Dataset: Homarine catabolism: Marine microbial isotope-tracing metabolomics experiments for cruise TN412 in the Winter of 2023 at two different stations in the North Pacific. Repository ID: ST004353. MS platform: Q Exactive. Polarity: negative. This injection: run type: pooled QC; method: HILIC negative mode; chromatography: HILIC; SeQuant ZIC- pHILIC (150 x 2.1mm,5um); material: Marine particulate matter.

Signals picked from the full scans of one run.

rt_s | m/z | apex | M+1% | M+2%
1454 | 97.040 | 7.2e5 | - | -
1454 | 803.070 | 6.4e5 | 88 | -
1454 | 855.726 | 6.3e5 | - | -
1454 | 782.077 | 5.9e5 | - | -
1454 | 845.225 | 5.9e5 | - | -
1454 | 694.807 | 5.3e5 | - | -
1454 | 811.762 | 5.0e5 | - | -
1454 | 164.046 | 4.6e5 | - | -
1454 | 146.979 | 4.5e5 | - | -
1454 | 817.399 | 4.1e5 | - | -
1454 | 178.062 | 3.5e5 | - | -
1454 | 313.918 | 3.4e5 | - | -
1454 | 124.971 | 3.3e5 | - | -
1454 | 381.880 | 3.0e5 | - | -
1455 | 824.726 | 1.7e7 | 10 | -
1455 | 718.762 | 1.5e7 | 12 | -
1455 | 654.789 | 4.0e6 | - | -
1455 | 732.093 | 2.9e6 | - | -
1455 | 696.776 | 2.8e6 | - | -
1455 | 767.415 | 1.8e6 | - | -
1455 | 580.312 | 1.6e6 | 64 | -
1455 | 772.245 | 1.0e6 | - | -
1455 | 205.966 | 9.5e5 | - | -
1455 | 711.434 | 6.9e5 | - | -
1455 | 897.706 | 6.8e5 | - | -
1455 | 183.983 | 5.9e5 | - | -
1455 | 648.453 | 5.5e5 | - | -
1455 | 752.766 | 5.3e5 | - | -
1455 | 864.718 | 5.3e5 | - | -
1455 | 702.792 | 4.8e5 | - | -
1455 | 878.210 | 4.8e5 | - | -
1455 | 708.273 | 4.4e5 | - | -
1456 | 559.815 | 1.5e7 | - | -
1456 | 579.810 | 1.2e7 | 9 | -
1456 | 632.793 | 1.1e7 | - | -
1456 | 685.775 | 9.5e6 | 13 | -
1456 | 738.758 | 7.0e6 | - | -
1456 | 453.851 | 5.5e6 | - | -
1456 | 526.828 | 4.3e6 | - | -
1456 | 791.740 | 3.9e6 | 18 | -
1456 | 683.440 | 3.7e6 | - | -
1456 | 844.722 | 2.6e6 | - | -
1456 | 613.299 | 2.4e6 | 115 | -
1456 | 754.083 | 2.3e6 | - | -
1456 | 838.057 | 1.4e6 | - | -
1456 | 356.904 | 1.0e6 | - | -
1456 | 758.784 | 6.7e5 | - | -
1456 | 866.718 | 6.6e5 | - | -
1456 | 485.855 | 3.3e5 | - | -
1456 | 507.334 | 3.3e5 | - | -
1456 | 81.990 | 2.9e5 | - | -
1457 | 400.868 | 1.1e8 | 5 | 1
1457 | 294.904 | 6.2e7 | 4 | -
1457 | 367.882 | 4.6e7 | 5 | -
1457 | 440.861 | 2.9e7 | 5 | 3
1457 | 506.833 | 2.1e7 | - | -
1457 | 665.780 | 1.3e7 | 11 | -
1457 | 546.825 | 1.1e7 | - | -
1457 | 348.388 | 4.2e6 | - | -
1457 | 601.806 | 2.8e6 | - | -
1457 | 802.740 | 2.3e6 | - | -
1457 | 686.277 | 2.0e6 | - | -
1457 | 860.047 | 1.5e6 | - | -
1457 | 674.798 | 1.4e6 | - | -
1457 | 760.753 | 1.4e6 | - | -
1457 | 749.762 | 1.3e6 | - | -
1457 | 336.902 | 1.3e6 | - | -
1457 | 271.938 | 1.1e6 | - | -
1457 | 663.807 | 1.1e6 | - | -
1457 | 683.775 | 8.2e5 | 88 | -
1457 | 508.837 | 8.0e5 | - | -
1457 | 767.751 | 7.5e5 | - | -
1457 | 738.112 | 6.5e5 | - | -
1457 | 822.753 | 6.5e5 | - | -
1457 | 682.125 | 4.9e5 | - | -
1457 | 417.895 | 4.6e5 | - | -
1457 | 760.094 | 4.0e5 | - | -
1457 | 402.372 | 3.7e5 | - | -
1457 | 789.780 | 3.7e5 | - | -
1457 | 120.019 | 3.4e5 | - | -
1457 | 98.035 | 3.0e5 | - | -
1458 | 228.932 | 7.9e7 | 3 | -
1458 | 334.897 | 6.4e7 | - | -
1458 | 188.939 | 3.2e7 | - | -
1458 | 144.975 | 1.8e7 | 3 | -
1458 | 312.915 | 7.7e6 | - | -
1458 | 206.950 | 6.3e6 | - | -
1458 | 789.405 | 2.1e6 | - | -
1458 | 378.886 | 1.7e6 | - | -
1458 | 643.798 | 1.6e6 | - | -
1458 | 125.035 | 1.0e6 | - | -
1458 | 826.731 | 7.8e5 | - | -
1458 | 655.291 | 7.2e5 | 87 | -
1458 | 661.452 | 6.7e5 | - | -
1458 | 315.402 | 6.4e5 | - | -
1458 | 717.447 | 6.0e5 | - | -
1458 | 727.780 | 5.7e5 | - | -
1458 | 303.909 | 5.4e5 | - | -
1458 | 800.771 | 5.1e5 | - | -
1458 | 261.918 | 3.4e5 | - | -
1458 | 668.786 | 3.3e5 | - | -
1458 | 82.040 | 3.1e5 | - | -
1459 | 122.967 | 2.9e7 | 2 | -
1459 | 140.977 | 5.9e6 | - | -
1459 | 771.744 | 5.6e6 | - | -
1459 | 368.384 | 4.2e6 | 57 | -
1459 | 96.987 | 3.8e6 | - | -
1459 | 633.294 | 2.3e6 | 39 | -
1459 | 666.281 | 2.2e6 | - | -
1459 | 652.790 | 1.7e6 | - | -
1459 | 739.260 | 1.3e6 | - | -
1459 | 648.119 | 1.2e6 | - | -
1459 | 780.761 | 1.0e6 | - | -
1459 | 873.379 | 1.0e6 | - | -
1459 | 311.930 | 9.2e5 | - | -
1459 | 296.919 | 8.6e5 | - | -
1459 | 165.973 | 7.2e5 | - | -
1459 | 845.726 | 6.1e5 | - | -
1459 | 140.046 | 4.6e5 | - | -
1459 | 454.853 | 4.4e5 | - | -
1459 | 171.960 | 4.2e5 | - | -
1459 | 730.786 | 3.8e5 | - | -
1459 | 61.115 | 3.2e5 | - | -
1459 | 146.035 | 2.9e5 | - | -
1460 | 719.096 | 8.8e5 | - | -
1460 | 754.418 | 7.6e5 | - | -
1460 | 710.119 | 6.5e5 | - | -
1460 | 377.902 | 6.2e5 | - | -
1460 | 833.745 | 5.7e5 | - | -
1460 | 468.856 | 5.5e5 | - | -
1460 | 719.430 | 5.4e5 | - | -
1460 | 768.082 | 4.4e5 | - | -
1460 | 626.128 | 3.4e5 | - | -
1460 | 102.989 | 3.0e5 | - | -
1460 | 323.906 | 2.9e5 | - | -
1460 | 683.817 | 2.8e5 | - | -
1460 | 168.972 | 2.6e5 | - | -
1461 | 256.927 | 9.4e5 | - | -
1461 | 161.975 | 7.3e5 | - | -
1461 | 69.008 | 5.4e5 | - | -
1461 | 790.074 | 3.0e5 | - | -
1461 | 877.708 | 1.6e6 | - | -
1461 | 560.817 | 1.4e6 | - | -
1461 | 732.428 | 1.2e6 | - | -
1461 | 190.954 | 1.1e6 | - | -
1461 | 473.860 | 6.7e5 | - | -
1461 | 732.763 | 5.8e5 | - | -
1461 | 128.980 | 2.5e5 | - | -
1463 | 150.962 | 4.9e5 | - | -
1463 | 736.799 | 4.8e5 | - | -
1464 | 96.987 | 3.8e6 | - | -
1465 | 91.029 | 1.9e6 | - | -
1465 | 93.008 | 5.0e5 | - | -
1466 | 83.024 | 5.3e6 | 5 | -
1466 | 68.013 | 4.5e6 | - | -
1466 | 109.040 | 3.3e6 | - | -
1466 | 98.024 | 1.6e6 | - | -
1466 | 122.035 | 1.4e6 | - | -
1466 | 107.024 | 1.3e6 | - | -
1466 | 95.024 | 1.1e6 | - | -
1466 | 86.024 | 1.0e6 | - | -
1466 | 65.997 | 9.2e5 | - | -
1466 | 111.019 | 8.1e5 | - | -
1466 | 96.008 | 7.5e5 | - | -
1466 | 75.008 | 7.5e5 | - | -
1466 | 113.035 | 7.3e5 | - | -
1466 | 99.019 | 6.6e5 | - | -
1466 | 81.045 | 6.0e5 | - | -
1466 | 84.008 | 3.8e5 | - | -
1466 | 402.885 | 3.1e5 | - | -
1466 | 67.029 | 2.5e5 | - | -
1467 | 85.003 | 4.1e5 | - | -
1467 | 100.003 | 2.8e5 | - | -
1468 | 61.996 | 7.9e5 | - | -
1468 | 110.035 | 7.3e5 | - | -
1468 | 61.001 | 7.3e5 | - | -
1471 | 114.019 | 4.1e5 | - | -
1472 | 94.029 | 3.2e5 | - | -
1476 | 106.040 | 3.0e6 | - | -
1476 | 119.024 | 4.5e5 | - | -
1482 | 350.871 | 3.9e5 | - | -
1482 | 408.855 | 2.5e5 | - | -
1483 | 86.024 | 7.5e5 | - | -
1483 | 310.878 | 6.8e5 | - | -
1483 | 416.842 | 4.1e5 | - | -
1485 | 244.906 | 9.6e5 | - | -
1485 | 178.934 | 8.2e5 | - | -
1485 | 204.913 | 1.5e6 | 3 | 9
1486 | 122.035 | 1.0e6 | - | -
1486 | 326.852 | 3.3e5 | - | -
1488 | 94.992 | 1.1e6 | - | -
1488 | 260.880 | 6.4e5 | - | -
1492 | 107.024 | 6.8e5 | - | -
1495 | 95.985 | 8.1e5 | - | -
1497 | 98.024 | 1.0e6 | - | -
